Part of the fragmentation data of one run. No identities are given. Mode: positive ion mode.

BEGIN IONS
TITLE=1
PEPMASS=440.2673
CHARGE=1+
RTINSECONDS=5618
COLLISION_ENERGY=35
133.0552 17
159.0798 24
161.0896 24
165.1038 15
199.1273 29
219.2546 18
262.0865 60
263.2144 33
334.3647 16
339.3217 21
351.1836 21
356.8493 29
384.2549 13
386.8719 16
399.1747 32
422.0734 100
422.9346 19
424.4785 27
END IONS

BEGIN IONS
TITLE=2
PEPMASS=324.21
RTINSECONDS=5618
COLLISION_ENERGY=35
268.1257 100
END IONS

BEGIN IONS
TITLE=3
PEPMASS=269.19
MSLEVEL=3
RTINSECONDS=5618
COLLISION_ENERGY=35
212.0217 38
213.1734 100
253.2279 6
END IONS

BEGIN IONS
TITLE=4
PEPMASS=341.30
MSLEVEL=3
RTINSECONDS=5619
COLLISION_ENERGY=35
106.9731 9
109.1438 19
118.9869 8
121.0125 11
125.3858 8
135.0890 21
149.1628 15
173.2207 17
177.3080 6
187.1272 17
215.1533 18
233.1885 100
235.1634 10
247.1737 47
251.3632 96
271.2504 7
299.1986 10
323.3646 77
END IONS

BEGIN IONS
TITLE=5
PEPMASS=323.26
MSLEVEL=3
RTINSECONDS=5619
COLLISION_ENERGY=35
136.9831 6
143.1404 10
146.9048 18
148.9041 5
151.0244 18
155.0543 16
169.1591 50
170.9288 6
183.0214 16
237.2039 6
241.3554 4
243.1439 5
245.3542 25
246.7618 8
277.2987 9
285.2531 7
295.3483 10
305.1913 100
END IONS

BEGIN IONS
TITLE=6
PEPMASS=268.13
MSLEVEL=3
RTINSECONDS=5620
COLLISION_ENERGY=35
212.1310 100
END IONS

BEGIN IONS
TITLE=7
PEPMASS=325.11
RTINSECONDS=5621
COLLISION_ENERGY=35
144.9825 9
167.0093 4
183.2027 4
211.1143 4
212.1674 5
213.0004 5
235.1746 4
252.9464 9
258.8421 7
268.1943 88
269.2338 100
270.9931 19
279.1555 5
288.2173 15
288.9714 77
307.1544 36
END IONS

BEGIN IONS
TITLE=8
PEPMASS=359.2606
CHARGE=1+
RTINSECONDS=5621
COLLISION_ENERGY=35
233.0881 4
247.2751 4
251.2914 37
265.1203 11
315.3032 8
323.2508 5
341.3250 100
END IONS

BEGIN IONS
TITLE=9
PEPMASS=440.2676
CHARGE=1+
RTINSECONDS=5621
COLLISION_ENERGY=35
161.0828 31
185.1337 17
210.9498 18
221.1393 48
254.2504 14
257.1855 19
261.2676 12
281.7818 20
311.2026 21
369.3484 26
370.4149 11
386.1400 22
403.0804 12
404.1989 13
405.0454 15
413.3172 15
422.0276 100
423.4494 18
END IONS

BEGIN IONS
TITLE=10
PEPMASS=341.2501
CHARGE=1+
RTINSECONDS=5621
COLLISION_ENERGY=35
121.0440 7
135.0860 7
159.0156 5
168.9466 7
173.0690 17
187.1570 3
247.2315 7
295.2136 4
299.3004 4
305.3427 7
323.2835 100
324.0672 5
END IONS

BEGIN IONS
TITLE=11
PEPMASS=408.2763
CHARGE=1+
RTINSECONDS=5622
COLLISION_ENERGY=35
130.9333 24
171.1158 13
183.0757 19
203.1808 13
265.0458 33
286.7823 19
297.2754 9
325.2902 8
329.1478 11
340.2821 8
341.2304 23
355.3691 13
359.1898 75
373.1937 21
377.1995 9
390.1862 100
391.3228 26
399.0637 14
END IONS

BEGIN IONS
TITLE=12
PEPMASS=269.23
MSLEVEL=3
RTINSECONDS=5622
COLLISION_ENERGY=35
184.0194 20
212.4334 45
213.1051 100
253.4990 6
END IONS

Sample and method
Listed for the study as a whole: food metagenome, blank sample
Mass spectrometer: LTQ-FT (Thermo Fisher Scientific)
Sample: organism: food metagenome; food: Honey
Study: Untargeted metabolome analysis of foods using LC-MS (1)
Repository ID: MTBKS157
